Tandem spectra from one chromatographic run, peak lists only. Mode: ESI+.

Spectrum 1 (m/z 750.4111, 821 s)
{"mass_to_charge": [709.384,711.381,710.387,693.347,712.381,694.350,219.101,713.408], "ab": [100.0,47.8,45.3,12.2,10.9,4.7,4.6,4.4]}

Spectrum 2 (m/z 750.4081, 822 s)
{"mass_to_charge": [709.378,710.383,711.378,712.383,693.348,695.344,694.360], "ab": [100.0,45.1,37.0,19.6,13.9,5.5,4.6]}

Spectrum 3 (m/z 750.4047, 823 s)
{"mass_to_charge": [709.385,711.379,710.385,712.386,693.354,694.359,331.147], "ab": [100.0,39.4,37.6,12.9,8.5,5.2,4.3]}

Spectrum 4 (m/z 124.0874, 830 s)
{"mass_to_charge": [124.087,83.058], "ab": [100.0,3.2]}

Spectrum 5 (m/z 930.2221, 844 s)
{"mass_to_charge": [930.222,445.122,447.121,355.074,357.069,297.087,373.097,371.098,281.053,225.062,375.091,361.029,285.009,341.014,225.045,374.126,432.089,521.141], "ab": [100.0,7.1,6.5,5.7,5.5,5.2,4.9,4.7,3.9,3.9,3.9,3.8,3.4,3.4,3.3,3.2,3.2,3.1]}

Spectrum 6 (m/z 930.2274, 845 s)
{"mass_to_charge": [930.231,355.074,926.278,360.023,300.060,372.105,290.031,282.997,423.939,496.891,211.030,349.800,298.087,359.036,149.045,373.117,343.014,674.576], "ab": [100.0,13.6,8.8,8.6,6.9,6.5,5.8,5.4,5.4,5.4,5.2,5.2,4.9,4.9,4.5,4.5,4.3,4.3]}

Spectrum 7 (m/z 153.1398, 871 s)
{"mass_to_charge": [153.142,135.092,120.964,136.085], "ab": [100.0,13.1,10.9,8.0]}

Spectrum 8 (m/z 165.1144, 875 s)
{"mass_to_charge": [165.115,148.089,107.061,124.088,123.097,125.082,122.072,162.092,158.936], "ab": [100.0,20.6,14.0,13.1,10.9,8.0,7.1,6.0,5.4]}

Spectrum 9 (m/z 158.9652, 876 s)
{"mass_to_charge": [90.976,91.978,135.984,117.960], "ab": [100.0,9.7,5.6,4.7]}

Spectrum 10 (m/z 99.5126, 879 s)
{"mass_to_charge": [97.009,88.004,98.007,89.002,83.997], "ab": [100.0,43.7,36.1,29.6,17.3]}

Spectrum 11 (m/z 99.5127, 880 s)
{"mass_to_charge": [97.010,88.005,98.008,89.002,92.948,79.987], "ab": [100.0,41.5,21.0,7.1,4.6,4.1]}

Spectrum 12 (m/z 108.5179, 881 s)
{"mass_to_charge": [98.014,87.004,96.010,77.999,88.006], "ab": [100.0,94.7,46.8,19.9,16.4]}

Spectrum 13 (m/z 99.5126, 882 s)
{"mass_to_charge": [97.011,88.004,98.008,78.998,89.002,87.003,84.943,94.943], "ab": [100.0,87.7,27.5,9.1,9.1,8.2,6.1,4.5]}

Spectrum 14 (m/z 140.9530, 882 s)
{"mass_to_charge": [140.953,111.949,130.970,134.999,117.947,112.053,128.969,130.938,131.972,113.961,114.976,131.952,132.947,116.987,98.978,128.941,115.966,124.019], "ab": [100.0,10.7,8.6,8.6,6.6,6.0,5.1,4.5,4.5,4.3,4.3,4.3,4.1,3.9,3.8,3.8,2.8,2.6]}

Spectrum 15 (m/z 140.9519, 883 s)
{"mass_to_charge": [140.952,113.963,98.977,96.969,126.964,118.964,130.962,90.947,115.959,116.979,100.941,118.009,111.967,99.937,132.982,117.991,84.960,114.946], "ab": [100.0,13.1,8.6,6.8,6.8,6.3,5.7,5.5,5.3,4.9,4.5,4.5,4.1,3.9,3.9,3.7,3.5,3.5]}

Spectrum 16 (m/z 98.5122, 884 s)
{"mass_to_charge": [87.004,96.010,97.011,86.006,88.008,82.996,77.999,95.013,79.020,96.035,89.941], "ab": [100.0,60.5,30.4,24.0,12.9,10.3,7.7,6.0,5.1,4.5,4.1]}

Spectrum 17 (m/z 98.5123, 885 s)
{"mass_to_charge": [87.005,96.009,97.009,77.998,95.010,90.949,88.007,82.995,86.007,88.113], "ab": [100.0,77.5,28.1,23.5,12.7,12.1,11.9,7.1,6.5,4.3]}

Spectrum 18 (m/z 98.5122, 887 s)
{"mass_to_charge": [96.010,87.003,97.009,95.012,88.004,90.045,92.950,77.994,88.990,90.949], "ab": [100.0,76.1,19.5,11.6,10.9,10.6,10.2,8.9,8.9,8.5]}

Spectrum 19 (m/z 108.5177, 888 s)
{"mass_to_charge": [87.004,96.009,97.027,98.017,86.005,95.011,88.022,106.031,80.929,81.999,85.007,92.043,105.027,89.941,90.947], "ab": [100.0,75.8,17.7,11.5,11.0,10.6,8.7,6.5,5.6,5.6,5.6,5.6,5.4,4.8,4.5]}

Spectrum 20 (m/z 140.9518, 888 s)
{"mass_to_charge": [140.951,130.967,99.028,131.026,113.972,99.949,108.962,129.982,131.974,116.999,88.952,96.972,84.957,90.946,128.953,98.974,131.951], "ab": [100.0,16.5,12.1,11.8,11.5,9.1,9.1,8.8,8.8,8.4,7.7,7.1,6.7,6.4,5.4,4.7,3.7]}

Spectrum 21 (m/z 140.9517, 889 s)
{"mass_to_charge": [140.951,113.963,131.973,118.945,125.965,107.949,109.011,117.963,98.977,106.940,129.950,136.950,131.073,129.051,115.979,130.964], "ab": [100.0,40.3,18.7,12.8,9.9,9.5,9.5,8.8,7.7,7.7,7.7,7.7,6.6,5.9,5.5,4.4]}

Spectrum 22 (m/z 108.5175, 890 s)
{"mass_to_charge": [87.005,96.009,106.033,78.000,97.031,98.014,88.023,86.006,95.017,99.946,105.016,98.951], "ab": [100.0,62.4,49.8,17.1,16.0,15.5,13.6,12.1,11.2,6.0,5.7,5.5]}

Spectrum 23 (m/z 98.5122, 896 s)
{"mass_to_charge": [87.004,96.009,86.006,90.947,78.000,90.007], "ab": [100.0,91.5,14.4,8.9,7.5,4.0]}

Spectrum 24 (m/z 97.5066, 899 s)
{"mass_to_charge": [87.005,77.999,90.948,90.008,95.013,86.008], "ab": [100.0,24.0,11.6,6.7,5.0,4.5]}

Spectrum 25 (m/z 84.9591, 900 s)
{"mass_to_charge": [77.999,78.502,81.931], "ab": [100.0,36.2,34.0]}

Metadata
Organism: Citrus medica
Mass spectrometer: maXis 4G
Study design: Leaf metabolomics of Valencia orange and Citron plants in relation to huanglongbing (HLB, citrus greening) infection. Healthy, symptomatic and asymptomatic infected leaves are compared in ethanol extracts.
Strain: Citron
Extract: ethanol
Material: leaf
Data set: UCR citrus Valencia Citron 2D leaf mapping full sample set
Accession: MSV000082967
